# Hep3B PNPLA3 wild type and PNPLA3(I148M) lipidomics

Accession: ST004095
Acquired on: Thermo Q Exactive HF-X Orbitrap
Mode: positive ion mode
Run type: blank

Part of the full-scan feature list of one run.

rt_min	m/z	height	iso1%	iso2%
16.40	311.295	9.7e4	-	-
16.40	464.357	9.0e4	-	-
16.41	267.195	1.3e5	-	-
16.41	302.793	8.6e4	-	-
16.41	252.180	7.7e4	-	-
16.43	281.247	1.5e5	-	-
16.43	726.657	1.3e5	-	-
16.43	815.779	1.2e5	-	-
16.43	492.365	1.1e5	-	-
16.43	319.284	9.5e4	-	-
16.44	745.696	1.9e5	-	-
16.44	977.806	1.6e5	-	-
16.44	211.169	1.0e5	-	-
16.44	633.576	8.5e4	-	-
16.46	442.301	1.9e5	-	-
16.46	682.487	1.6e5	-	-
16.46	697.646	1.4e5	-	-
16.46	272.222	1.2e5	-	-
16.46	313.236	1.2e5	-	-
16.46	577.513	1.1e5	-	-
16.46	371.101	9.6e4	-	-
16.46	498.399	8.3e4	-	-
16.46	934.271	7.9e4	-	-
16.47	751.633	1.4e5	-	-
16.47	784.729	1.2e5	-	-
16.47	539.542	9.1e4	-	-
16.47	547.072	9.1e4	-	-
16.47	239.128	8.7e4	-	-
16.47	288.180	8.2e4	-	-
16.47	337.235	7.8e4	-	-
16.49	577.567	1.4e5	-	-
16.49	1008.950	1.3e5	-	-
16.49	564.535	1.2e5	-	-
16.49	513.304	1.1e5	-	-
16.49	316.001	8.5e4	-	-
16.49	348.201	7.9e4	-	-
16.50	821.602	1.0e5	-	-
16.50	589.602	9.3e4	-	-
16.51	223.169	1.4e5	-	-
16.51	800.640	1.2e5	-	-
16.51	496.385	1.2e5	-	-
16.51	528.437	1.1e5	-	-
16.51	267.159	7.9e4	-	-
16.53	646.632	1.3e5	-	-
16.53	579.535	1.1e5	-	-
16.53	274.201	1.1e5	-	-
16.53	280.263	1.1e5	-	-
16.53	609.556	9.6e4	-	-
16.54	762.556	1.1e5	-	-
16.54	303.180	1.1e5	-	-
16.54	291.272	1.1e5	-	-
16.54	271.169	1.0e5	-	-
16.54	229.105	8.0e4	-	-
16.56	695.644	1.2e5	-	-
16.56	304.175	1.1e5	-	-
16.56	243.019	1.1e5	-	-
16.56	732.691	9.9e4	-	-
16.56	305.157	8.9e4	-	-
16.56	308.243	8.4e4	-	-
16.56	352.321	7.9e4	-	-
16.57	1009.901	1.5e5	82	-
16.57	987.844	1.3e5	-	-
16.57	1012.911	1.1e5	-	-
16.57	933.269	9.5e4	-	-
16.57	308.279	9.4e4	-	-
16.57	230.138	9.0e4	-	-
16.59	316.248	1.1e5	-	-
16.60	216.196	9.8e4	-	-
16.60	684.203	9.5e4	-	-
16.60	483.272	8.7e4	-	-
16.60	477.463	8.0e4	-	-
16.62	316.285	1.2e5	-	-
16.63	207.159	9.7e4	-	-
16.65	214.486	1.9e5	-	-
16.65	717.669	8.6e4	-	-
16.66	218.108	1.3e5	-	-
16.66	239.127	1.2e5	-	-
16.66	704.543	1.1e5	-	-
16.66	674.504	1.1e5	-	-
16.66	425.365	1.0e5	-	-
16.66	258.206	9.5e4	-	-
16.66	293.210	9.1e4	-	-
16.66	572.437	8.2e4	-	-
16.66	737.547	7.6e4	-	-
16.68	592.567	1.4e5	-	-
16.68	535.503	1.1e5	-	-
16.68	432.238	8.3e4	-	-
16.68	260.186	7.9e4	-	-
16.68	302.792	7.8e4	-	-
16.69	762.556	1.1e5	-	-
16.69	413.324	1.1e5	-	-
16.69	534.544	1.0e5	-	-
16.71	982.862	1.3e5	-	-
16.71	371.101	1.3e5	-	-
16.71	805.606	1.2e5	-	-
16.71	586.453	1.0e5	-	-
16.71	558.422	9.2e4	-	-
16.71	235.169	9.0e4	-	-
16.71	288.217	8.1e4	-	-
16.74	399.308	1.4e5	-	-
16.74	1219.366	1.3e5	-	-
16.74	239.164	1.2e5	-	-
16.74	815.778	1.1e5	-	-
16.74	508.996	1.1e5	-	-
16.74	255.158	1.1e5	-	-
16.74	259.205	1.1e5	-	-
16.74	801.727	1.0e5	-	-
16.74	311.294	8.7e4	-	-
16.75	281.295	1.1e5	-	-
16.75	266.138	1.1e5	-	-
16.75	452.358	1.0e5	-	-
16.75	230.139	1.0e5	-	-
16.75	630.506	9.9e4	-	-
16.75	705.590	9.2e4	-	-
16.75	267.158	9.0e4	-	-
16.77	294.242	1.3e5	-	-
16.77	273.062	1.1e5	-	-
16.77	864.624	1.1e5	-	-
16.77	310.311	1.1e5	-	-
16.77	696.220	9.3e4	-	-
16.78	1097.032	1.9e5	79	-
16.78	1040.927	1.6e5	-	-
16.78	804.718	1.1e5	-	-
16.78	284.295	1.1e5	-	-
16.78	492.366	1.0e5	-	-
16.78	388.342	1.0e5	-	-
16.78	327.289	9.6e4	-	-
16.78	304.175	9.3e4	-	-
16.80	745.697	1.8e5	-	-
16.80	214.485	1.5e5	-	-
16.80	409.371	1.4e5	-	-
16.80	784.729	1.3e5	-	-
16.80	742.682	1.3e5	-	-
16.80	418.331	1.3e5	-	-
16.80	646.632	1.2e5	-	-
16.80	302.232	1.1e5	-	-
16.80	299.258	1.1e5	-	-
16.80	258.170	1.1e5	-	-
16.80	547.072	1.1e5	-	-
16.81	444.186	1.2e5	-	-
16.81	528.437	9.7e4	-	-
16.81	707.081	9.2e4	-	-
16.81	732.691	9.0e4	-	-
16.81	550.629	8.8e4	-	-
16.83	647.646	1.8e5	-	-
16.83	200.096	1.2e5	-	-
16.83	564.535	1.1e5	-	-
16.84	982.893	1.8e5	-	-
16.84	237.185	1.5e5	-	-
16.84	539.542	1.2e5	-	-
16.84	726.657	9.1e4	-	-
16.84	861.249	8.9e4	-	-
16.86	255.232	1.1e5	-	-
16.86	230.138	9.0e4	-	-
16.86	642.601	8.6e4	-	-
16.87	330.300	9.6e4	-	-
16.87	235.169	8.4e4	-	-
16.87	371.227	7.9e4	-	-
16.89	684.661	1.4e5	-	-
16.89	498.399	1.2e5	-	-
16.90	630.478	1.0e5	-	-
16.92	558.422	8.7e4	-	-
16.92	269.074	7.6e4	-	-
16.93	953.864	1.7e5	-	-
16.93	682.598	1.6e5	-	-
16.93	689.639	1.4e5	-	-
16.93	287.080	1.3e5	-	-
16.93	547.288	1.2e5	-	-
16.93	983.814	9.1e4	-	-
16.93	314.147	8.5e4	-	-
16.95	270.243	1.2e5	-	-
16.95	447.344	1.1e5	-	-
16.95	413.324	1.1e5	-	-
16.96	464.357	1.3e5	-	-
16.96	859.251	1.2e5	77	-
16.96	483.272	9.1e4	-	-
16.98	338.266	1.4e5	-	-
16.98	1002.908	1.4e5	-	-
16.98	211.169	1.1e5	-	-
16.98	414.269	1.1e5	-	-
16.98	740.701	1.1e5	-	-
16.98	577.568	1.0e5	-	-
16.98	299.258	1.0e5	-	-
16.98	399.308	1.0e5	-	-
16.98	705.590	9.3e4	-	-
16.99	202.144	1.8e5	-	-
16.99	726.611	1.5e5	-	-
16.99	605.598	1.2e5	-	-
17.01	335.220	1.2e5	-	-
17.01	815.778	1.1e5	-	-
17.01	616.463	1.0e5	-	-
17.01	961.830	9.1e4	-	-
17.01	243.207	8.9e4	-	-
17.02	457.272	1.5e5	-	-
17.02	319.284	1.2e5	-	-
17.02	293.210	1.1e5	-	-
17.04	321.240	1.3e5	-	-
17.04	742.682	1.2e5	-	-
17.04	247.092	1.1e5	-	-
17.05	792.602	1.2e5	-	-
